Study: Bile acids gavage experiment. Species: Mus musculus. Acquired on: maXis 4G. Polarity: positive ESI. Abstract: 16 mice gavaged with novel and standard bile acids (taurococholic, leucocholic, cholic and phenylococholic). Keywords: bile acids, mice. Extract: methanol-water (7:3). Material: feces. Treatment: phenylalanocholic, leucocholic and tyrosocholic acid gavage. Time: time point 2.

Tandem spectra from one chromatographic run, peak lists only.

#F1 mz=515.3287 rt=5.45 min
107.0934	5
149.1050	5
155.0710	6
156.0789	10
179.0897	11
180.1028	10
184.0747	10
195.0957	5
199.1073	5
207.0635	5
223.0923	8
255.0967	5
281.2253	7
369.1396	5
393.1234	48
397.2209	7
413.2267	14
431.2386	26
449.2510	36
453.7335	5
462.2565	5
467.2682	20
497.3004	8
499.3296	6
512.2695	7
513.3013	16
513.3303	17
515.3288	100

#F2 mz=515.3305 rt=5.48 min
105.1169	6
119.0589	7
126.0209	13
133.0684	8
136.1091	7
153.1002	7
179.0743	9
184.0725	24
189.1287	9
207.1313	7
208.0600	13
214.0265	7
229.1517	7
243.1533	7
263.1125	11
281.1034	10
347.1870	7
393.1257	22
394.1236	7
398.1958	7
399.2415	8
414.2542	7
431.2449	11
454.3400	11
467.2622	24
495.2522	7
513.3345	31
515.3261	100

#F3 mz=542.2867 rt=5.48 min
116.0845	5
133.0680	5
136.0702	4
159.0803	5
162.1145	100
163.0544	6
181.1149	5
199.1201	6
221.1523	5
255.2050	5
259.0864	5
285.1966	6
299.2142	5
327.1162	6
335.2125	4
337.2422	5
340.2387	6
352.2489	6
355.2624	12
379.2666	5
381.1674	5
385.1146	5
401.1928	6
424.4698	5
427.2952	5
429.2332	7
483.2234	9
484.1970	6

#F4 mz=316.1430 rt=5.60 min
95.0904	6
109.1070	4
120.0873	4
121.1044	5
124.0811	7
133.1068	4
135.1155	5
138.0931	13
149.1343	4
161.1333	5
162.0861	3
163.1479	5
180.1033	100
181.1080	16
196.0632	4
204.0351	5
206.0484	5
214.0733	5
216.0897	4
222.0427	4
224.0615	9
240.0536	27
242.0685	30
243.0729	7
245.2268	7
258.0650	22
259.0657	6
281.2469	4

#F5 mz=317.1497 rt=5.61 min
83.0878	2
95.0893	6
97.1025	4
107.0902	3
109.1044	4
120.0833	4
121.0921	3
124.0793	4
133.1036	3
135.1200	4
138.0954	5
161.1356	3
163.1478	3
175.1464	4
180.1028	100
181.1061	13
196.0662	3
204.0334	5
206.0473	8
214.0746	4
222.0430	2
224.0592	15
240.0527	22
242.0687	23
243.0767	2
258.0650	13
263.2343	4
272.0814	3

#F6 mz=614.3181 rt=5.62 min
180.1024	35
181.1070	4
202.0840	16
208.0624	11
303.1694	28
304.1683	5
305.1855	5
313.1516	100
314.1559	13
315.1664	36
316.1729	2
325.1512	73
326.1537	5
327.1660	14
328.1711	2
365.1346	2
454.2017	3
462.2639	10
480.2855	5
481.2749	3
490.2295	2
492.2450	3
493.2518	3
498.2866	4
502.2498	2
508.2101	4
520.2720	3

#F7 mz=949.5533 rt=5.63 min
157.0685	3
180.1056	5
190.0703	3
277.1575	3
295.1643	3
303.1689	8
305.1852	3
313.1508	5
508.2124	7
520.2728	3
536.2283	10
537.2247	5
537.2893	3
538.2319	3
560.3592	3
617.3269	4
618.3275	4
631.2787	17
632.2929	10
633.2951	100
634.1898	3
634.2991	44
635.2946	11
637.2858	4
656.1833	3
672.1584	3
699.8346	3
814.4419	3

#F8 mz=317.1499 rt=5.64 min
95.0904	2
96.0854	2
106.0711	3
120.0840	4
124.0811	10
136.1141	2
138.0929	5
162.0907	2
166.0898	3
180.1033	100
181.1064	12
204.0345	7
206.0499	6
214.0748	2
222.0443	7
224.0602	12
240.0534	22
241.0568	5
242.0694	20
258.0642	15
263.0756	2

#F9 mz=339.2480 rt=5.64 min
110.1014	2
120.0833	9
121.0932	6
124.0789	8
134.1009	3
136.1146	3
138.0940	9
162.0942	6
166.0906	2
170.0507	3
180.1036	100
181.1057	15
188.0385	3
196.0643	7
204.0329	7
206.0490	16
214.0767	10
222.0453	6
223.0502	2
224.0612	16
228.0507	2
240.0539	25
242.0694	36
243.0706	4
258.0651	15
259.0728	3
329.1170	5
331.1319	4

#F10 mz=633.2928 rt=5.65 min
180.1022	100
181.1081	8
303.1693	14
329.1185	19
331.1302	13
341.1215	10
347.1268	48
348.1313	11
349.1418	23
365.1375	93
366.1383	20
367.1505	51
378.1401	6
385.1451	11
388.1453	6
454.1999	15
456.2037	7
457.2149	6
506.1877	10
508.2090	28
509.2187	10
510.2176	19
511.2236	7
520.2693	12
536.2401	23
537.2428	22
631.2765	34
633.2949	28

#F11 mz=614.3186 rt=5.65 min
146.0611	2
180.1034	40
181.1060	5
202.0855	13
208.0613	4
281.1631	2
303.1700	32
304.1720	7
305.1851	4
313.1519	100
314.1539	15
315.1664	18
325.1511	71
326.1549	10
327.1678	7
365.1340	2
367.1548	3
462.2667	4
468.2514	3
490.2284	8
491.2343	2
508.2084	3
510.2296	3
520.2673	2

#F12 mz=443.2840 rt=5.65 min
110.0805	5
119.0630	5
132.0973	5
138.1300	5
153.1304	5
180.1063	18
189.1297	7
190.1314	5
200.1543	7
205.1241	8
210.1227	5
219.0528	5
224.9647	5
240.0522	8
242.0683	8
255.1628	5
258.1487	5
277.1333	5
336.1802	7
337.1294	6
337.2048	5
344.2621	8
353.1831	6
367.1447	5
375.1043	5
423.1328	5
441.2849	5
443.2877	100
